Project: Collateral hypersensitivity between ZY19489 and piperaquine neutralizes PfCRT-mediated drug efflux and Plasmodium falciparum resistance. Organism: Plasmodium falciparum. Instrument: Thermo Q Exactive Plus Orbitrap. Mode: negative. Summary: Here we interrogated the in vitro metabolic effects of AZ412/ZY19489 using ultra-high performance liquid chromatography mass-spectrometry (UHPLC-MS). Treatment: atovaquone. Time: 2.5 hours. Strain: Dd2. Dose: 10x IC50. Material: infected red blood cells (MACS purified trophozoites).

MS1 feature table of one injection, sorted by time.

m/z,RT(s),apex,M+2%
419.256,1230,6.9e4,-
334.240,1230,6.7e5,-
398.256,1230,2.6e5,-
305.176,1230,2.0e5,-
360.219,1230,1.8e5,-
277.181,1230,1.6e5,-
407.269,1230,1.0e5,-
466.318,1230,8.1e4,-
444.390,1230,7.2e4,-
428.266,1230,6.6e4,-
401.282,1231,1.2e5,-
486.428,1231,6.8e4,-
416.303,1231,1.8e5,-
398.275,1231,8.7e4,-
496.340,1231,6.6e4,-
291.180,1231,6.6e4,-
333.232,1232,1.7e5,-
257.166,1232,1.0e5,-
277.050,1232,7.0e4,-
457.285,1232,6.7e4,-
393.249,1232,6.7e4,-
262.182,1232,4.6e5,-
422.292,1232,3.0e5,-
466.366,1232,3.0e5,-
297.255,1232,1.3e5,-
465.334,1233,5.0e5,-
307.159,1233,4.8e5,-
408.259,1233,1.5e5,-
457.329,1233,9.9e4,-
525.428,1233,9.6e4,-
436.319,1233,9.4e4,-
407.263,1233,7.9e4,-
386.276,1233,7.8e4,-
455.423,1234,5.2e5,-
420.277,1234,3.9e5,-
375.243,1234,2.9e5,-
339.266,1234,2.8e5,-
377.240,1234,8.8e4,-
458.269,1234,8.5e4,-
503.314,1234,7.8e4,-
468.309,1234,7.7e4,-
694.959,1234,7.4e4,-
517.440,1234,7.3e4,-
465.298,1234,5.7e5,-
336.255,1234,3.5e5,-
298.239,1234,2.1e5,-
315.255,1234,1.2e5,-
482.313,1234,1.2e5,-
441.290,1234,1.2e5,-
417.298,1234,9.6e4,-
364.262,1234,9.2e4,-
508.413,1234,8.8e4,-
441.253,1234,6.9e4,-
422.340,1235,2.9e5,-
372.232,1235,6.8e4,-
284.268,1235,3.5e5,-
335.212,1235,2.2e5,-
554.455,1235,1.3e5,-
414.335,1235,1.1e5,-
324.255,1235,8.9e4,-
381.313,1235,7.2e4,-
297.154,1237,4.9e5,-
494.397,1237,1.6e5,-
554.528,1237,3.1e5,-
405.314,1237,2.1e5,-
410.365,1237,9.1e4,-
380.293,1237,8.1e4,-
440.258,1238,4.8e5,33
464.303,1238,4.5e5,-
374.235,1238,2.4e5,-
467.277,1238,2.4e5,-
345.282,1238,1.7e5,-
363.266,1238,1.6e5,-
372.276,1238,1.3e5,-
352.214,1238,9.0e4,-
375.230,1238,6.9e4,-
295.240,1238,6.8e4,-
368.245,1238,5.4e5,-
469.402,1238,3.4e5,-
441.371,1238,2.4e5,-
254.177,1238,2.1e5,-
267.197,1238,1.0e5,-
483.309,1238,6.8e4,-
442.293,1238,6.8e4,-
393.350,1239,6.1e5,-
254.249,1239,2.9e5,-
423.287,1239,2.9e5,-
415.355,1239,2.2e5,-
537.392,1239,1.2e5,-
429.326,1239,1.1e5,-
378.230,1239,4.3e5,-
313.182,1239,1.1e5,-
429.277,1239,7.1e4,-
433.308,1240,6.2e5,-
397.308,1240,6.2e5,-
425.339,1240,5.8e5,-
407.293,1240,4.0e5,-
408.240,1240,1.5e5,-
373.264,1240,8.2e4,-
479.314,1241,2.6e5,-
475.319,1241,2.4e5,-
493.329,1241,2.4e5,-
439.355,1241,2.3e5,-
495.454,1241,1.5e5,-
400.308,1241,1.2e5,-
421.280,1241,1.1e5,-
469.285,1241,8.0e4,-
392.282,1241,8.0e4,-
352.323,1241,7.1e4,-
536.408,1241,6.9e4,-
446.275,1241,4.0e5,16
362.271,1241,3.0e5,-
398.292,1241,2.5e5,-
366.266,1241,2.1e5,-
445.279,1241,1.9e5,-
401.259,1241,1.4e5,-
437.376,1241,1.2e5,-
334.203,1241,9.6e4,-
285.227,1241,9.2e4,-
345.240,1241,8.6e4,-
426.287,1241,8.3e4,-
477.371,1241,7.3e4,-
305.176,1242,5.1e5,-
484.413,1242,3.1e5,-
290.177,1242,1.2e5,-
269.224,1242,1.1e5,-
507.345,1242,1.1e5,-
358.240,1242,7.5e4,-
403.275,1242,7.3e4,-
389.246,1242,6.6e4,-
382.276,1242,8.1e4,-
436.263,1242,7.3e4,-
466.293,1242,6.9e4,-
480.317,1242,6.9e4,-
460.308,1243,4.6e5,-
439.274,1243,1.8e5,27
400.286,1243,1.6e5,-
535.376,1243,9.7e4,-
299.223,1243,9.2e4,-
369.313,1243,1.2e5,-
399.360,1243,1.0e5,-
263.166,1243,8.1e4,-
446.293,1243,7.9e4,-
531.345,1243,7.4e4,-
328.287,1244,1.9e5,-
389.282,1244,1.8e5,-
433.357,1244,1.3e5,-
468.345,1244,7.7e4,-
390.339,1245,1.6e5,-
397.381,1245,7.3e4,-
271.228,1245,5.6e5,-
477.334,1245,3.2e5,-
256.192,1245,2.4e5,-
676.164,1245,8.6e4,-
533.433,1245,7.5e4,-
453.290,1245,7.2e4,-
344.224,1246,1.8e5,-
467.386,1246,1.6e5,-
346.261,1246,1.2e5,-
365.318,1246,1.0e5,-
512.287,1246,7.4e4,-
433.321,1246,7.3e4,-
552.475,1246,6.9e4,-
323.235,1246,2.8e5,-
420.361,1246,1.9e5,-
455.278,1246,1.3e5,-
491.350,1246,1.3e5,-
556.434,1246,1.1e5,-
403.238,1246,9.7e4,-
480.298,1246,8.7e4,-
382.297,1246,7.9e4,-
648.169,1246,7.3e4,-
454.330,1246,7.1e4,-
460.248,1246,6.9e4,-
452.303,1247,3.7e5,-
401.303,1247,3.5e5,-
428.258,1247,3.4e5,33
438.287,1247,2.8e5,-
329.246,1247,1.1e5,-
524.444,1247,7.9e4,-
261.198,1247,7.5e4,-
363.303,1247,7.1e4,-
332.260,1248,9.9e4,-
428.322,1248,9.8e4,-
392.245,1248,2.1e5,-
331.240,1248,9.2e4,-
424.344,1249,6.3e5,-
440.314,1249,1.8e5,-
297.244,1249,1.5e5,-
333.256,1249,8.3e4,-
385.345,1250,5.2e5,-
252.161,1250,3.2e5,-
360.240,1250,2.9e5,-
367.297,1250,1.3e5,-
493.366,1250,1.2e5,-
447.362,1250,9.4e4,-
428.314,1250,8.8e4,-
348.255,1251,6.3e5,-
353.282,1251,5.5e5,-
523.376,1251,5.4e5,-
414.335,1251,5.4e5,-
441.407,1251,2.0e5,-
450.306,1251,1.6e5,-
354.313,1251,1.6e5,-
489.334,1251,1.4e5,-
390.290,1251,1.0e5,-
485.280,1251,9.3e4,-
388.287,1251,8.9e4,-
329.282,1251,6.9e4,-
346.240,1251,3.3e5,-
383.293,1251,2.8e5,-
405.285,1251,1.3e5,-
390.249,1251,1.0e5,-
487.376,1251,6.9e4,-
283.240,1251,6.7e4,-
464.303,1252,6.0e5,-
450.287,1252,2.9e5,-
440.258,1252,1.7e5,42
430.301,1252,9.4e4,-
372.232,1252,7.3e4,-
362.247,1252,7.2e4,-
388.227,1252,7.1e4,-
485.433,1252,7.1e4,-
337.259,1252,6.7e4,-
357.277,1253,4.8e5,-
441.371,1253,3.2e5,-
361.264,1253,1.5e5,-
325.287,1253,1.1e5,-
426.243,1253,9.2e4,-
381.350,1253,7.8e4,-
346.203,1253,7.2e4,-
279.164,1254,5.0e5,-
430.282,1254,4.1e5,-
452.339,1255,2.6e5,-
361.272,1255,1.2e5,-
431.305,1255,8.5e4,-
419.293,1255,5.1e5,-
357.241,1255,3.7e5,-
411.360,1255,2.0e5,-
414.287,1255,1.7e5,-
262.182,1255,1.6e5,-
372.255,1255,1.2e5,-
473.360,1255,8.7e4,-
451.392,1255,8.0e4,-
461.316,1255,6.9e4,-
468.345,1255,6.9e4,-
379.261,1256,2.8e5,-
547.359,1256,2.1e5,-
498.429,1256,1.9e5,-
355.269,1256,1.2e5,-
287.235,1256,7.9e4,-
279.197,1256,7.6e4,-
410.365,1256,7.2e4,-
497.397,1256,7.1e4,-
439.283,1256,2.0e5,-
546.363,1256,1.1e5,-
337.287,1257,4.5e5,-
373.264,1257,1.0e5,-
331.240,1257,7.8e4,-
395.264,1257,7.0e4,-
397.308,1258,5.9e5,-
481.330,1258,3.9e5,-
376.250,1258,2.3e5,-
389.246,1258,2.0e5,-
410.292,1258,1.2e5,-
459.301,1258,1.1e5,-
469.438,1258,9.9e4,-
254.213,1258,7.2e4,-
421.381,1258,2.5e5,-
569.232,1258,1.2e5,-
364.233,1258,1.0e5,-
350.282,1258,8.8e4,-
428.350,1258,7.2e4,-
258.208,1259,4.4e5,-
309.219,1259,3.3e5,-
293.188,1259,2.8e5,-
466.366,1259,1.8e5,-
435.324,1259,1.5e5,-
496.293,1259,8.3e4,-
371.256,1259,7.3e4,-
439.319,1259,4.6e5,-
279.234,1259,2.4e5,-
485.280,1259,1.7e5,-
471.301,1259,1.5e5,-
430.330,1259,9.4e4,-
258.150,1259,8.8e4,-
374.235,1260,1.6e5,-
484.348,1260,1.2e5,-
470.361,1260,8.5e4,-
416.322,1260,6.7e4,-
263.166,1260,6.6e4,-
353.201,1261,3.5e5,-
403.298,1261,3.4e5,-
440.258,1261,2.4e5,33
433.358,1261,1.4e5,-
283.229,1261,9.9e4,-
397.381,1261,9.6e4,-
512.298,1261,9.1e4,-
439.392,1261,8.0e4,-
334.240,1261,6.6e5,-
464.303,1261,5.8e5,10
376.323,1261,3.1e5,-
334.287,1261,1.9e5,-
467.277,1261,1.0e5,-
521.361,1261,8.5e4,-
498.392,1261,6.7e4,-
413.376,1262,3.8e5,-
452.303,1262,2.5e5,-
269.213,1262,2.5e5,-
380.282,1262,2.0e5,-
473.397,1262,1.6e5,-
469.329,1262,1.4e5,-
542.455,1262,1.3e5,-
428.258,1262,1.3e5,-
479.350,1262,9.1e4,-
354.266,1262,5.4e5,-
401.339,1262,3.8e5,-
455.350,1262,3.4e5,-
387.288,1262,1.5e5,-
341.318,1262,1.4e5,-
382.297,1262,1.0e5,-
404.301,1262,8.8e4,-
455.278,1262,7.5e4,-
475.393,1262,7.0e4,-
389.253,1263,3.7e5,35
314.271,1263,2.3e5,-
269.249,1263,2.1e5,-
319.229,1263,1.6e5,-
366.227,1263,1.1e5,-
359.256,1263,5.8e5,-
360.219,1263,3.5e5,-
424.392,1263,2.9e5,-
279.197,1263,7.3e4,-
416.303,1263,6.6e4,-
526.460,1264,3.9e5,-
452.387,1264,2.4e5,-
390.339,1264,1.6e5,-
395.365,1264,1.2e5,-
408.240,1264,9.4e4,-
316.229,1264,7.3e4,-
458.361,1264,6.8e4,-
445.309,1265,2.3e5,-
269.224,1265,1.6e5,-
447.325,1265,1.1e5,-
510.428,1265,1.0e5,-
407.329,1265,2.6e5,-
272.166,1265,9.3e4,-
473.303,1265,6.9e4,-
310.240,1265,6.8e4,-
428.314,1266,2.3e5,-
402.266,1266,1.9e5,-
474.264,1266,1.0e5,-
554.492,1266,9.9e4,-
413.275,1266,7.4e4,-
381.339,1266,6.7e4,-
788.547,1266,5.2e5,-
475.263,1266,4.0e5,-
810.531,1266,3.2e5,-
397.228,1266,1.9e5,-
554.528,1266,1.7e5,-
313.239,1267,1.1e5,-
503.350,1267,9.7e4,-
658.593,1267,9.1e4,-
325.251,1267,7.2e4,-
736.494,1268,9.2e4,-
458.350,1268,6.6e4,-
482.361,1268,2.4e5,-
411.324,1268,1.8e5,-
454.355,1268,1.7e5,-
263.213,1268,1.5e5,-
421.228,1268,1.5e5,-
451.428,1268,7.8e4,-
422.340,1268,7.2e4,-
330.208,1268,7.0e4,-
250.145,1269,6.1e5,-
413.340,1269,3.9e5,-
357.277,1269,3.1e5,-
342.266,1269,2.4e5,-
275.166,1269,2.2e5,-
477.317,1269,1.9e5,-
410.365,1269,1.1e5,-
476.321,1269,1.1e5,-
712.494,1269,1.1e5,-
359.235,1269,1.0e5,-
458.317,1269,8.1e4,-
467.350,1269,5.9e5,-
362.271,1269,1.4e5,-
347.235,1269,1.0e5,-
333.208,1270,1.5e5,-
610.591,1270,9.3e4,-
471.301,1270,6.9e4,-
376.323,1271,5.0e5,-
305.213,1271,1.9e5,-
271.228,1271,1.8e5,-
811.535,1271,1.6e5,-
528.476,1271,1.2e5,-
443.306,1271,1.2e5,-
550.460,1271,1.2e5,-
769.505,1271,1.2e5,-
394.334,1271,1.1e5,-
